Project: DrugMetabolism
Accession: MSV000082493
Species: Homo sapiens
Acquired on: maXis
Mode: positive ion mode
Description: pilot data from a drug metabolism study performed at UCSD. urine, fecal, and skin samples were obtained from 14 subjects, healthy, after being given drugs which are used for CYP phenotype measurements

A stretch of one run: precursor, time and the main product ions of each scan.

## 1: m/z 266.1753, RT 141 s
  peak_mz         I
-------------------
 266.1788       100
 255.0591        11
 248.1349        11
 247.0933        11
 241.0740        14
 222.1162        14
 219.1109        19
 201.1088        12
 192.1428        10
 131.0645        11

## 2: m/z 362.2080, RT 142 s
  peak_mz         I
-------------------
 362.2079       100
 360.1774        27
 332.6519        12
 249.1640        13
 229.1164        16
 219.1493        12
 211.1106        12
 163.0741        35
 105.0304        12
  86.0925        14

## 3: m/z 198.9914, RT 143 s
  peak_mz         I
-------------------
 180.9779         5
 152.9783         9
 147.0013         4
 128.9731         4
 127.0366         5
 121.0020        43
  90.9910         9
  85.0232       100
  78.9804         4
  76.9750         8

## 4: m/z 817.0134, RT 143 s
  peak_mz         I
-------------------
 422.9995        22
 422.0048        13
 421.0024        91
 420.0082        16
 419.0036       100
 417.9915         6
 417.4944         7
 415.9976         4
 238.9835         4
 221.0199         5

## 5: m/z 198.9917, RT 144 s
  peak_mz         I
-------------------
 198.9886        29
 153.0946         5
 152.0691         8
 121.0003        14
 109.0032         4
 105.0670         4
 105.0068         5
  85.0237       100
  78.9900         5
  74.9959         5

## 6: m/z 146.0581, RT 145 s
  peak_mz         I
-------------------
 146.0562       100
 130.0813         4
 129.0492         5
 128.0442        18
 128.0147         4
 123.0581         6
 123.0205         6
 122.0154         5
 110.1038         6

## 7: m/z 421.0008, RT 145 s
  peak_mz         I
-------------------
 421.0028       100
 419.1952         9
 419.0056        88
 240.9825        16
 238.9843        16
 233.0764         9
 223.0145        10
 221.0163        10
 214.1032        12
  85.0222         9

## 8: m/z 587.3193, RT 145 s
  peak_mz         I
-------------------
 587.3177        46
 584.2789         7
 375.2028        26
 341.1794         9
 324.1553        14
 271.0286        32
 219.1516        15
 214.1225        12
 213.1227       100
 116.0692         9

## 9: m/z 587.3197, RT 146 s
  peak_mz         I
-------------------
 375.2023        17
 341.1825        14
 337.1074        15
 271.0310       100
 247.1442         9
 214.1239        11
 213.1217        90
 156.0094        21
 116.0668        12
 101.0669        11

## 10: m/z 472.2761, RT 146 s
  peak_mz         I
-------------------
 472.2691        18
 470.2588        10
 470.1911        24
 469.2463        10
 455.2516       100
 261.1318        11
 177.1105        13
 157.1035        10
 133.0818        17
 111.0419        10

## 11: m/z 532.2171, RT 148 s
  peak_mz         I
-------------------
 532.2153       100
 530.2419        17
 529.2326        24
 488.2000        14
 475.1424        16
 474.1492        19
 473.1445        60
 462.1166        17
 453.2911        17
 297.0891        13

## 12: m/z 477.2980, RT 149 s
  peak_mz         I
-------------------
 477.2921       100
 475.2114        40
 459.7066        27
 459.2923        26
 457.2698        33
 457.1722        30
 292.1684        22
 256.1399        21
 130.0811        25
  86.0922        22

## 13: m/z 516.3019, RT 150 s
  peak_mz         I
-------------------
 516.3056        52
 501.2893         8
 500.2776        29
 499.2758       100
 305.1636        10
 261.1359        15
 177.1126         8
 175.0951         8
 155.0696         8
 133.0833        23

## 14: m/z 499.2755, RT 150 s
  peak_mz         I
-------------------
 499.2775       100
 496.2153        19
 305.1634        18
 271.0995        16
 213.1212        19
 199.0967        22
 182.0678        21
 137.0615        20
 133.0858        23
  89.0559        30

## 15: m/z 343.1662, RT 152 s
  peak_mz         I
-------------------
 343.1656       100
 341.1553        15
 309.0748        17
 285.0771         9
 267.0625        13
 229.1559        11
 217.0516        11
 184.0956         8
 164.0710        12
 163.0731        74

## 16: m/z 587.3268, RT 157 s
  peak_mz         I
-------------------
 585.2883       100
 584.3058         9
 584.2065        13
 580.1652         9
 398.1599        13
 337.1097        23
 221.1389        10
 177.1108        23
 133.0825        32
  89.0538        12

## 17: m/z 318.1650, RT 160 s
  peak_mz         I
-------------------
 318.1677       100
 316.1641         9
 316.1301        13
 301.1202         6
 245.0774         6
 204.0617         7
 166.0875         6
 150.0627        20
 149.0587        14
  87.0375         6

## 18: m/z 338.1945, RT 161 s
  peak_mz         I
-------------------
 297.0515        38
 293.1762        39
 214.1110        44
 166.0860        58
 144.0750        67
 143.1189        61
 133.0842       100
  99.0404        69
  89.0560        95
  87.0398        47

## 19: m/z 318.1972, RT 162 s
  peak_mz         I
-------------------
 180.0986        22
 177.1138        46
 155.0994        47
 150.0631        33
 149.0559        40
 133.0837       100
 124.0772        32
 102.0647        20
  89.0565        95
  80.0520        37

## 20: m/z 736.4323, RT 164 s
  peak_mz         I
-------------------
 736.4288       100
 733.3271        11
 733.2814        20
 720.4086        17
 719.4099        65
 425.2577        12
 390.1335        13
 155.0695        17
 133.0830        23
  89.0561        23

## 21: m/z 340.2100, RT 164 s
  peak_mz         I
-------------------
 340.2086         9
 338.1086       100
 221.1358        13
 177.1134        42
 163.0730        10
 155.0982        15
 133.0833        65
 124.0784        22
 102.0665        16
  89.0564        42

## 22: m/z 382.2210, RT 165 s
  peak_mz         I
-------------------
 373.2133        29
 219.1243        28
 210.1145        37
 188.1048        28
 180.1010        30
 177.1113        65
 166.0874        68
 144.0747        32
 133.0839       100
  89.0561        92

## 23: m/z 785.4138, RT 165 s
  peak_mz         I
-------------------
 785.4139       100
 783.3415         2
 782.2283         2
 781.4570         3
 768.2919         3
 764.4397         2
 385.1393         2
 243.1271         2
 133.0829         3
 111.0413         2

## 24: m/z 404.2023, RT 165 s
  peak_mz         I
-------------------
 404.2036       100
 402.1907         9
 401.7056         7
 347.1658         5
 287.1790         4
 285.0659         5
 247.1068         9
 188.1040         4
 174.0675         4
 133.0840         7

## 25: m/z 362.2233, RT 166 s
  peak_mz         I
-------------------
 221.1377        16
 177.1103        42
 163.0748        24
 155.0985        30
 146.0887        15
 133.0842       100
 124.0786        17
 102.0638        26
  89.0556        68
  80.0513        15

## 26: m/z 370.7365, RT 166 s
  peak_mz         I
-------------------
 210.1134        18
 199.1259        20
 188.1038        17
 177.1110        64
 166.0873        24
 155.0990        19
 144.0742        17
 133.0841       100
 131.0703        24
  89.0571        89

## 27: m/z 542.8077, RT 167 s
  peak_mz         I
-------------------
 535.3022        21
 534.7926        64
 534.2950       100
 523.3024        25
 349.1823        15
 305.1558        15
 239.1492        15
 177.1086        18
 133.0835        52
  89.0562        49

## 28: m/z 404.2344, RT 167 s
  peak_mz         I
-------------------
 395.7304        31
 395.2322        43
 279.1305        30
 254.1392        21
 210.1155        35
 188.1033        83
 166.0891        46
 144.0762        15
 133.0834       100
  89.0553        67

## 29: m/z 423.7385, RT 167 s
  peak_mz         I
-------------------
 421.1418        49
 415.2204        57
 303.1692        53
 241.1349        47
 208.0983        59
 180.0984        54
 177.1134        76
 167.0681        77
  89.0538       100
  87.0399        52

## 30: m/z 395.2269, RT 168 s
  peak_mz         I
-------------------
 303.1718        15
 221.1382        14
 188.0996        16
 180.1015        13
 177.1075        24
 166.0889        44
 155.0994        14
 144.0746        41
 133.0834       100
  89.0553        67
